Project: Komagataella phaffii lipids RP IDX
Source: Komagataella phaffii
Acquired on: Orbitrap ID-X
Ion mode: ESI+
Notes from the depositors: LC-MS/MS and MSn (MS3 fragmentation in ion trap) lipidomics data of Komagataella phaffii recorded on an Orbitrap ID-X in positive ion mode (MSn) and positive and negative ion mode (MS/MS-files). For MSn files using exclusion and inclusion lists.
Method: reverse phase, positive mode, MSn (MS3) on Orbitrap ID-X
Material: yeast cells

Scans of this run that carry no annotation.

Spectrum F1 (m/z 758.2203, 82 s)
m/z (Th)	INTENSITY
248.8631	3.7
265.2180	4.7
281.0010	100.0
299.1010	4.7
326.9100	4.1
341.0220	26.4
355.0150	7.0
415.0350	16.4
429.0290	20.9
429.3761	10.4
475.9890	3.8
503.1841	41.8
621.7480	11.3
631.8141	6.1
670.9560	3.8
689.7080	11.1
690.4741	4.1
712.8780	5.1

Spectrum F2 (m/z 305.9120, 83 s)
m/z (Th)	INTENSITY
73.0040	23.1
74.0030	20.4
90.9960	100.0
113.9570	15.2
158.8840	34.9
170.1410	53.8
180.8760	20.3
205.1320	27.7
221.8800	20.0
222.7840	14.7
247.0730	24.2
250.9900	15.8
256.7541	37.1
263.1360	24.7
263.8820	28.4
265.2630	20.4
266.9880	16.5
278.8910	15.8

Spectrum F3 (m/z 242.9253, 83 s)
m/z (Th)	INTENSITY
86.0130	10.0
90.9920	50.7
107.9470	100.0
128.1520	15.6
146.9590	20.6
147.8890	13.4
150.8450	15.9
163.9340	10.8
167.8710	10.1
172.8720	22.4
180.9890	37.6
183.9930	10.8
199.9500	14.4
202.9340	11.4
226.1410	22.3

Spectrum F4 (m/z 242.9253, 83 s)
m/z (Th)	INTENSITY
84.9681	4.5
87.9980	10.7
107.9540	58.3
144.1010	13.1
158.9111	28.1
174.9430	10.2
175.9061	72.6
183.9140	17.2
186.0650	9.4
186.7960	4.7
202.1380	11.8
209.0620	4.2
225.1421	7.8
226.1960	100.0
226.7890	6.7
227.1200	26.3
229.1101	4.3
240.1251	9.8

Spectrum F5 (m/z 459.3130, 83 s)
m/z (Th)	INTENSITY
72.9390	5.6
87.0220	13.1
89.0441	100.0
176.9531	3.5
209.2110	2.2
351.9910	2.5
402.1860	2.2
442.2040	2.0
459.3150	2.6

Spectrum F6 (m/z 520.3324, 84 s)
m/z (Th)	INTENSITY
89.0200	61.4
101.0830	6.6
112.9990	6.5
133.0830	43.8
177.2260	26.9
238.7460	5.2
266.0330	11.2
270.7150	8.5
291.2360	8.4
317.0390	6.7
329.0670	5.2
384.9210	6.2
415.1750	14.4
428.9300	10.3
458.0880	5.4
503.2900	100.0
503.7750	17.3
504.6680	17.7

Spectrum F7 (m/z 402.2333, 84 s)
m/z (Th)	INTENSITY
71.0800	6.3
87.0090	100.0
130.9570	23.9
133.0940	42.4
147.0450	7.1
175.0421	33.6
177.0751	11.5
219.1020	46.7
234.8870	9.7
239.0870	56.3
242.1520	6.2
262.8950	13.4
271.0221	10.4
279.2551	17.4
283.2250	5.9
323.2750	7.4
333.8430	14.7
385.4340	28.0

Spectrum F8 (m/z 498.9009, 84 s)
m/z (Th)	INTENSITY
90.0580	2.5
90.9960	25.9
117.9070	4.2
121.0300	3.9
158.8391	17.6
226.9881	100.0
234.9691	3.7
294.9500	8.2
330.0300	5.0
346.7590	4.5
354.3830	4.2
384.9420	3.1
387.1440	5.2
430.8280	6.5
431.1420	5.1
453.0970	3.7
481.3031	5.3

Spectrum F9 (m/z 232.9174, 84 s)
m/z (Th)	INTENSITY
96.8740	33.6
164.8730	100.0
171.0631	22.1
173.0941	6.5
174.9410	4.5
188.0480	3.8
192.0130	12.7
215.0590	53.0
216.0840	4.2

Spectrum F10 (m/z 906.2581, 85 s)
m/z (Th)	INTENSITY
324.8931	14.1
341.1010	58.0
342.1010	34.0
355.0570	48.8
355.9760	32.9
429.0190	96.3
430.0391	99.8
634.8441	40.7
703.1290	17.5
770.1480	10.7
770.8691	100.0
772.6640	15.9
829.3000	13.2
838.9090	74.9
839.6560	10.5
860.8791	24.0
885.7551	12.0
889.3910	19.7

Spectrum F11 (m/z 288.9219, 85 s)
m/z (Th)	INTENSITY
90.8950	100.0
105.0400	5.0
105.9990	3.0
107.0010	5.5
111.1410	6.9
133.8290	2.3
171.0600	11.2
183.1630	4.6
185.1290	3.8
191.2060	2.9
213.1240	2.8
220.9211	47.3
227.1440	4.6
270.9761	8.2

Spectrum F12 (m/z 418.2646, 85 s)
m/z (Th)	INTENSITY
87.1200	29.2
89.0170	32.4
91.0630	11.3
100.9790	10.5
130.9880	6.1
133.0561	89.6
177.1441	23.1
194.9350	12.3
206.2430	9.0
214.0700	23.9
220.1380	7.4
281.9530	6.7
283.1561	15.7
350.9240	7.2
356.8120	7.4
383.1591	16.6
401.1120	100.0
401.8850	9.0

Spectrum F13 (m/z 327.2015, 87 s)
m/z (Th)	INTENSITY
86.9341	6.0
89.0171	100.0
113.1100	6.8
133.0741	91.4
165.0121	5.6
175.0600	4.3
177.1231	27.1
188.8610	3.0
191.0391	7.9
200.9150	4.2
205.0780	2.7
206.8780	3.3
230.8020	6.2
259.0081	12.1
259.9931	3.8
280.9020	18.6
283.1731	6.1
327.2031	77.1

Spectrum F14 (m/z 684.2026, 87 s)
m/z (Th)	INTENSITY
91.0930	5.4
149.0260	5.6
215.0401	5.8
221.0551	31.0
223.1020	5.4
229.2780	4.7
239.2430	8.4
281.0531	11.0
341.1310	16.8
354.9011	13.0
355.2150	7.9
358.6570	9.5
359.0250	21.2
385.0200	15.4
417.9600	5.4
429.0591	100.0
479.3190	5.0
649.1470	17.8

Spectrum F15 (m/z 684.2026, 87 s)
m/z (Th)	INTENSITY
267.1790	3.7
281.0531	5.3
341.0840	43.6
341.6600	4.7
355.0990	17.4
428.7550	7.8
429.0781	100.0
429.9290	3.5
473.0221	2.8
488.8801	4.1
546.0030	2.8
548.0580	7.1
615.7841	7.0
623.8630	2.6
638.0450	10.9
649.4061	30.9
665.9520	3.9
667.2620	16.4

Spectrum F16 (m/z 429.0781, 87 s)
m/z (Th)	INTENSITY
72.9470	100.0
74.0540	4.9
91.0810	13.8
146.9950	6.6
148.9900	38.3
166.9350	4.8
194.1050	4.4
325.2680	9.4
340.9370	30.6
359.0400	33.2
384.9930	6.6

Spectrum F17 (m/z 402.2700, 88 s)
m/z (Th)	INTENSITY
86.9890	65.9
89.0490	89.3
103.0460	91.3
113.0641	16.3
131.0571	29.2
133.0300	100.0
147.0440	71.9
175.0691	62.6
177.0360	23.3
180.8700	14.5
195.1110	26.4
219.0050	40.5
235.0700	21.3
239.1210	27.0
265.1130	20.1
273.2210	17.7
283.1920	25.4
385.2550	76.4

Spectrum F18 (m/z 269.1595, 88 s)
m/z (Th)	INTENSITY
59.0001	47.0
87.0400	22.6
88.9510	59.9
103.0600	77.8
107.0000	7.0
131.0480	35.1
133.1430	37.4
134.1000	7.1
147.1020	31.7
151.0631	15.8
162.9830	9.0
174.9491	19.5
184.1650	8.6
233.9551	15.2
235.0641	14.2
239.2250	8.7
252.8340	20.3
253.1980	100.0

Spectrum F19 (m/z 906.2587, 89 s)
m/z (Th)	INTENSITY
324.9200	17.4
325.2650	8.5
340.9990	100.0
355.0000	59.1
429.1840	98.6
489.2000	8.1
502.9531	10.3
631.2980	8.2
684.7570	7.0
701.7651	7.8
808.4190	8.7
837.4230	11.8
850.3210	6.9
851.1090	16.0
859.5991	8.3
859.9420	23.5
867.0080	7.4
888.4611	23.0

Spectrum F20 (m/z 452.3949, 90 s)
m/z (Th)	INTENSITY
89.0840	27.1
168.9950	21.5
190.8040	22.6
194.9701	37.4
239.3010	27.8
240.7571	21.4
248.8910	100.0
270.7400	40.1
300.8130	27.6
302.2240	24.2
302.7790	21.3
316.7440	78.3
317.7030	28.3
318.0490	31.7
385.0480	41.6
435.1600	30.2
435.5090	76.2
436.1900	23.5

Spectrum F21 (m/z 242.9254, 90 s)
m/z (Th)	INTENSITY
95.0171	19.1
102.9320	8.2
107.0150	34.7
113.0911	10.2
128.8941	12.2
158.8770	20.0
162.0750	11.5
163.0530	13.3
164.9820	9.2
175.0981	21.6
180.1990	14.4
183.1160	9.3
188.2130	8.4
198.1340	10.4
200.9580	23.2
207.1230	15.4
225.1211	31.2
226.1510	100.0

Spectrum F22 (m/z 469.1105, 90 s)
m/z (Th)	INTENSITY
105.0130	65.2
133.1481	60.3
134.1560	20.6
177.0470	18.4
196.9200	33.3
264.9081	100.0
283.2570	75.7
333.1571	41.5
349.2690	16.7
361.2600	41.5
416.2991	30.7
425.2220	25.5
435.4270	25.2
452.1990	34.4

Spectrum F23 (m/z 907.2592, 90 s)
m/z (Th)	INTENSITY
340.9350	47.4
342.9711	32.2
354.9800	71.1
373.0910	30.5
429.0710	100.0
430.0021	44.3
431.0381	47.1
577.2141	20.3
581.4040	27.0
772.9941	21.6
801.3621	36.5
839.8090	34.2
840.1650	19.8
840.5830	19.6
861.7160	46.3
890.7631	30.0
891.2920	52.7
891.7400	23.4

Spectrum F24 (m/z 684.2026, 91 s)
m/z (Th)	INTENSITY
207.9590	12.3
215.2030	10.2
221.1710	25.8
223.0290	6.6
299.1510	11.9
312.9800	7.9
344.9650	5.6
355.0880	42.5
355.8470	5.2
358.9750	37.8
393.2180	7.6
397.4760	7.7
413.1571	6.8
428.9931	100.0
429.6870	20.5
431.9120	16.4
619.6951	10.6
666.8610	9.4

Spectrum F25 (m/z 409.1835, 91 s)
m/z (Th)	INTENSITY
116.9440	15.7
138.0900	15.2
147.9200	21.6
158.9071	82.9
164.9070	75.3
183.1340	16.9
195.1970	100.0
226.2810	34.9
226.8291	15.1
282.8140	23.9
283.1611	17.7
300.8280	32.0
341.0861	60.1
344.7360	18.0
349.1750	35.2
366.8790	15.6
377.4330	42.9
391.3081	21.0

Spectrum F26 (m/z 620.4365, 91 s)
m/z (Th)	INTENSITY
192.9101	4.4
265.1270	5.8
277.3040	8.8
321.2431	5.1
484.0591	5.2
484.9590	11.7
491.1541	4.4
508.7620	4.4
551.8010	8.7
552.7401	28.4
560.8771	8.7
574.0180	7.6
574.6720	12.3
575.5960	6.7
577.2081	18.7
602.4140	9.0
602.8550	19.2
603.4460	100.0

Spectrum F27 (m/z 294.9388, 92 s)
m/z (Th)	INTENSITY
58.9260	27.6
89.0170	6.0
91.0330	100.0
96.8920	10.3
103.1070	16.1
158.9260	64.7
161.0370	17.2
172.0670	6.0
189.1090	5.2
190.0790	8.8
227.0241	37.6
234.9070	8.4
238.9160	6.9
247.2510	7.4
248.7950	28.0
249.1001	5.6
266.8250	22.9
277.2191	12.7

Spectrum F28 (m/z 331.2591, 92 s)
m/z (Th)	INTENSITY
73.0020	8.5
89.0590	45.5
104.8820	6.6
113.0251	3.9
121.0730	54.9
133.0851	19.3
165.0150	37.3
170.9270	4.7
176.9170	5.8
182.7811	4.3
209.0061	18.9
227.2330	6.2
228.9300	8.3
251.3001	4.8
261.0981	6.3
263.7480	7.4
290.1430	6.3
315.0951	100.0

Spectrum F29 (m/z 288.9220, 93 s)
m/z (Th)	INTENSITY
86.9940	3.1
91.0700	100.0
104.0300	2.0
145.0540	2.5
156.9310	6.1
163.0400	4.0
167.2100	5.6
171.0240	15.0
220.9290	43.4
221.9820	3.6
229.0851	11.7
246.7810	5.0
261.1100	2.4
270.7540	4.0
271.1770	2.1

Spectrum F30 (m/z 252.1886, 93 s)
m/z (Th)	INTENSITY
58.9580	62.5
78.9390	13.3
89.1200	89.9
92.8790	16.7
103.1260	61.4
119.0740	16.6
121.0470	24.2
126.9611	24.6
132.9440	43.3
137.0270	14.7
170.9900	15.4
191.1160	13.5
192.0610	21.9
207.0920	10.7
211.8630	37.3
217.2400	13.9
235.0890	100.0
235.7500	15.5

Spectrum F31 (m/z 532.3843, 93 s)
m/z (Th)	INTENSITY
89.0700	32.7
91.0180	10.1
133.1440	17.1
189.0190	8.2
191.1551	14.7
237.0800	10.9
277.1111	41.5
321.0960	13.8
321.9270	10.2
328.7190	15.6
380.7370	16.4
396.9021	7.4
403.2090	31.2
486.8680	15.5
487.5760	7.1
505.6500	8.8
515.3101	100.0
515.6150	8.7

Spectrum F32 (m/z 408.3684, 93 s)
m/z (Th)	INTENSITY
91.0501	48.0
140.0790	26.1
195.1610	100.0
221.1670	20.7
228.2820	20.2
241.1220	31.1
247.0050	23.2
273.0000	40.5
287.1690	14.5
331.0820	31.0
334.9090	27.7
344.9470	15.1
348.1300	19.7
364.2721	29.4
385.0010	24.7
389.9390	17.7
391.0780	58.3
391.7830	21.8

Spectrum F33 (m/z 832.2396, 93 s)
m/z (Th)	INTENSITY
161.1900	5.8
167.0100	12.5
225.2280	5.6
239.0911	10.2
239.8110	5.6
250.7430	4.5
280.9940	9.8
284.9170	11.0
295.0921	12.7
299.1450	24.5
341.3030	4.7
355.0080	100.0
355.8450	15.3
356.2000	8.4
358.8870	8.6
400.9170	6.7
488.9570	7.8
500.1150	8.6

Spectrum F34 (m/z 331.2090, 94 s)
m/z (Th)	INTENSITY
89.0250	21.8
92.8720	5.3
101.0320	9.9
104.0890	6.2
120.9600	55.2
133.0860	32.2
165.0470	42.4
176.9010	5.0
209.1020	10.3
211.9480	6.6
227.0640	6.5
228.1310	10.7
257.2070	14.4
263.9680	4.9
270.8810	5.7
297.1430	8.7
305.1110	7.0
315.1260	100.0

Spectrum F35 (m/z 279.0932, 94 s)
m/z (Th)	INTENSITY
59.0160	10.4
87.0870	6.2
148.9240	7.5
167.1250	1.3
172.0730	1.5
176.8820	2.2
177.8190	1.4
181.1020	1.6
195.2500	4.5
200.9931	3.9
205.2090	2.3
218.2730	1.2
219.0920	12.5
223.1521	3.6
233.1060	1.4
243.0401	2.4
250.9870	10.8
279.0941	100.0

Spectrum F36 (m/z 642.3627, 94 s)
m/z (Th)	INTENSITY
117.1210	29.8
131.1701	18.0
170.8910	19.6
186.9370	11.7
230.2301	20.3
235.0450	30.1
302.9120	33.0
428.9901	100.0
429.3940	66.4
430.2870	20.4
438.2820	19.3
438.9870	36.1
506.4460	32.6
538.7870	19.0
550.1040	38.7

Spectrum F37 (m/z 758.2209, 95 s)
m/z (Th)	INTENSITY
149.0760	17.9
220.9010	20.3
281.1340	83.6
297.8670	12.5
299.0630	100.0
307.1230	19.1
340.9960	25.4
372.1470	13.2
416.3110	18.8
419.0650	14.9
429.1201	91.7
465.6720	13.2
503.0670	88.3
508.3741	12.3
554.9840	17.9
627.5680	16.5
644.5750	20.2
723.1910	13.2

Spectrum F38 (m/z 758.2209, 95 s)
m/z (Th)	INTENSITY
249.0870	10.4
264.9370	14.9
266.8320	13.1
281.0691	100.0
341.0260	16.9
415.0861	11.0
429.0790	40.5
432.3550	17.3
476.4900	46.3
503.0821	32.1
503.5091	13.5
520.0720	8.6
520.4410	15.7
564.4400	22.0
564.7620	12.5
689.8630	9.2
690.8640	8.8
712.6530	8.2

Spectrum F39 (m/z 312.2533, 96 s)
m/z (Th)	INTENSITY
73.1060	8.6
89.0460	16.6
91.0070	7.6
108.0280	4.6
117.1510	11.4
121.1370	22.7
143.0720	7.5
159.0630	5.4
164.9401	15.2
183.1310	100.0
189.1981	9.7
203.2150	4.1
228.9260	7.2
249.2361	13.5
258.9280	5.4
266.2610	4.7
276.9460	4.3

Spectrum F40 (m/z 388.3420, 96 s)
m/z (Th)	INTENSITY
71.0100	10.9
73.0250	5.5
89.0730	22.5
110.9830	60.3
128.9700	100.0
133.1430	16.1
147.0271	35.4
177.2060	20.6
236.7970	10.6
240.8950	10.0
241.2540	13.4
259.2780	28.1
288.2941	8.5
300.3410	15.1
332.3320	16.3
335.3220	10.3
360.8390	10.2
371.1890	24.6

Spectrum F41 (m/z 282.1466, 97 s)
m/z (Th)	INTENSITY
88.9190	22.7
131.0370	15.2
147.1170	26.7
148.0550	20.9
164.8900	21.6
166.2150	10.4
177.9641	13.8
178.9600	23.1
195.1300	14.5
221.9330	41.9
222.2650	100.0
234.1200	9.6
264.1260	33.1
265.1250	19.8

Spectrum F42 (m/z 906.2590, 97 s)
m/z (Th)	INTENSITY
267.0270	10.9
280.8850	23.9
324.8730	22.5
327.0630	7.6
341.0560	100.0
341.6521	18.9
355.1610	57.2
429.0380	98.2
429.4560	10.3
660.2620	7.9
702.2120	7.2
735.3940	9.2
756.4120	10.5
837.7890	14.9
838.8040	12.7
849.4030	8.1
860.0500	10.4
903.9561	7.1

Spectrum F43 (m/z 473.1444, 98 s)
m/z (Th)	INTENSITY
192.8980	53.8
229.0861	44.2
245.1540	28.0
283.0560	29.7
304.9000	27.7
354.8610	44.1
366.9710	57.5
385.2081	66.3
393.1601	58.3
403.0370	100.0
412.4080	46.2
413.0840	30.4
428.9840	91.9

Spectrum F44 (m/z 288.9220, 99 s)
m/z (Th)	INTENSITY
83.0580	3.7
87.0130	6.4
90.9571	100.0
107.0871	3.2
112.9640	13.4
130.9260	4.9
149.1860	2.9
163.1830	4.9
180.0820	2.7
199.0080	4.8
217.8650	3.1
220.8801	52.5
221.7590	4.6
226.2110	70.1
244.2080	13.5
244.9890	4.7
247.0760	4.9
271.2510	6.0

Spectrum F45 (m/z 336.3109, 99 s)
m/z (Th)	INTENSITY
79.0030	8.6
89.0770	55.6
91.0210	7.4
95.0040	6.2
133.0600	9.2
138.9230	14.7
151.0420	100.0
200.9950	7.6
215.0930	9.9
240.9820	12.7
301.0441	5.4
319.2641	17.8
319.7560	8.0

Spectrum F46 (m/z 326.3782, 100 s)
m/z (Th)	INTENSITY
89.0770	62.6
98.9380	100.0
117.0510	29.5
174.1500	52.2
183.0620	59.4
190.1290	37.8
191.0730	81.8
206.9650	56.4
231.9960	79.0
250.8110	36.5
258.9071	39.7
265.7040	39.4
291.1160	28.8
303.3430	39.5
308.1451	79.4

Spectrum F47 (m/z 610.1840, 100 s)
m/z (Th)	INTENSITY
174.9810	11.7
195.1081	9.3
221.0000	15.6
255.8281	11.4
280.8630	25.3
284.8100	11.0
285.1980	29.4
353.6740	9.4
354.9280	100.0
355.2310	21.9
370.1940	9.1
370.8600	23.0
406.6991	20.5
415.0960	23.4
431.1740	15.2
474.6810	16.5
489.0341	14.4
542.6650	10.1

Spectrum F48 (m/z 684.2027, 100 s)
m/z (Th)	INTENSITY
175.2130	9.7
221.2390	12.4
223.0600	7.9
225.0780	25.3
288.7450	8.0
341.0940	23.4
355.1470	25.5
358.9920	75.5
376.1460	13.8
429.1681	100.0
434.5330	8.9
475.0830	10.6
539.2730	9.9
553.7700	12.2
555.4020	11.0
569.5190	8.3
666.8500	14.6
667.2930	10.3

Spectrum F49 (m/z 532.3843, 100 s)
m/z (Th)	INTENSITY
86.8991	35.9
132.9980	57.6
191.1310	26.1
209.1210	88.8
227.1510	41.0
277.0290	24.5
285.7640	23.1
321.0781	45.4
324.3560	44.9
328.9370	36.1
396.7490	86.0
397.0741	44.2
403.1440	64.9
486.5480	51.2
515.0820	33.5
515.3851	100.0
515.7350	44.0
516.5120	27.1

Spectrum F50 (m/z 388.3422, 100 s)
m/z (Th)	INTENSITY
87.0001	8.7
89.0930	32.1
101.0820	6.6
111.0670	52.0
129.0771	100.0
133.0611	28.5
147.0291	61.8
175.1350	4.4
176.9300	5.3
184.8280	6.0
221.0971	7.9
240.0550	6.1
259.0600	13.8
294.6770	5.1
327.2110	4.1
352.3250	5.3
371.2320	78.1
380.8610	7.4

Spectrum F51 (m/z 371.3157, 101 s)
m/z (Th)	INTENSITY
71.0540	12.6
73.0830	3.5
83.0700	2.4
88.9600	7.0
90.9660	6.2
101.0450	39.3
111.1060	56.9
128.9851	100.0
146.9380	66.7
166.9190	6.7
211.1900	3.6
227.9970	2.3
269.3170	4.3
274.9641	4.0
290.2180	2.6
303.1810	2.6
342.9430	4.1
355.2480	9.4

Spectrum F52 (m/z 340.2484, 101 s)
m/z (Th)	INTENSITY
161.0670	6.9
183.0931	8.6
211.0511	41.1
254.9931	11.5
261.1461	16.0
268.9261	10.3
277.2430	8.2
278.2630	41.9
278.9061	7.8
280.0570	14.3
295.1840	11.7
297.1001	18.2
304.2870	14.9
305.1151	30.4
313.0310	15.4
322.2590	65.1
323.2110	100.0
337.0600	8.8

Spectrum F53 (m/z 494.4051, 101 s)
m/z (Th)	INTENSITY
94.9777	4.4
110.1291	4.9
147.0932	6.5
147.1004	7.7
147.1076	18.9
147.1149	10.6
147.1227	6.5
212.2370	11.8
256.2636	16.3
283.2183	5.0
300.2898	15.0
344.3160	19.0
388.3427	15.5
432.3668	7.7
494.4053	100.0

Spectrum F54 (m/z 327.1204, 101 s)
m/z (Th)	INTENSITY
133.0800	31.3
174.9991	38.5
177.1501	9.0
186.1850	72.8
187.0490	14.3
190.8850	15.9
207.2261	6.7
251.0060	100.0
255.1700	11.6
258.8850	14.1
265.0310	7.5
267.1730	15.9
269.2030	8.1
280.9580	17.5
282.2540	9.7
299.0340	14.1
309.2390	62.9
310.2120	29.7

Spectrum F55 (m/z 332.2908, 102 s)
m/z (Th)	INTENSITY
75.0000	19.5
111.0100	29.7
131.1030	42.4
149.0590	46.0
155.0580	21.7
159.9810	31.0
177.1081	30.7
179.1290	35.7
181.0680	36.7
182.9470	14.2
209.0660	53.1
228.2910	46.5
240.2570	31.2
244.0981	28.0
252.2560	29.7
254.2290	100.0
272.1000	34.3
279.0440	43.1

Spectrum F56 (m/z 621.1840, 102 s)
m/z (Th)	INTENSITY
149.0221	100.0
149.9941	6.4
193.0181	92.4
223.9760	2.5
237.0680	16.5
324.9661	3.2
341.0980	7.1
384.9880	4.1
386.1941	3.9
411.0650	2.6
429.0011	7.1
429.3320	2.9
533.0491	7.9
577.1540	36.4
578.1620	12.8

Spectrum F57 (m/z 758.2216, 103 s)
m/z (Th)	INTENSITY
249.0540	9.1
267.2701	4.8
281.0640	100.0
298.9281	5.9
324.8061	9.0
340.9130	37.2
354.9800	15.4
415.0110	14.9
429.0210	38.1
498.8541	6.2
503.0980	73.7
563.9720	5.9
621.8300	12.1
622.7040	5.6
689.8890	30.8
690.6271	22.9
711.8231	11.3
712.6780	5.2

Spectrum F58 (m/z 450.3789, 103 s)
m/z (Th)	INTENSITY
159.1101	15.9
179.0650	15.4
209.0680	19.6
243.9690	19.7
246.9860	28.7
256.3081	100.0
269.1550	14.1
271.3160	16.2
282.0790	16.1
299.3030	29.7
344.3100	28.6
405.3350	14.4
427.8281	22.1

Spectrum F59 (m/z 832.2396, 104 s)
m/z (Th)	INTENSITY
221.0370	24.4
224.8580	7.5
239.0921	8.1
288.9440	8.5
294.9280	7.5
298.7751	32.8
299.2650	32.5
314.7280	6.6
355.0710	100.0
397.4510	7.8
414.9191	13.2
419.3380	6.5
423.6950	7.0
503.1990	8.1
587.7330	7.0
628.0140	7.8
812.8490	7.0
815.0850	32.1

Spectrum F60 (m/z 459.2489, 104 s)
m/z (Th)	INTENSITY
119.1441	100.0
135.0840	16.7
205.0261	2.3
281.1311	6.9
363.0181	5.1
415.2161	57.1
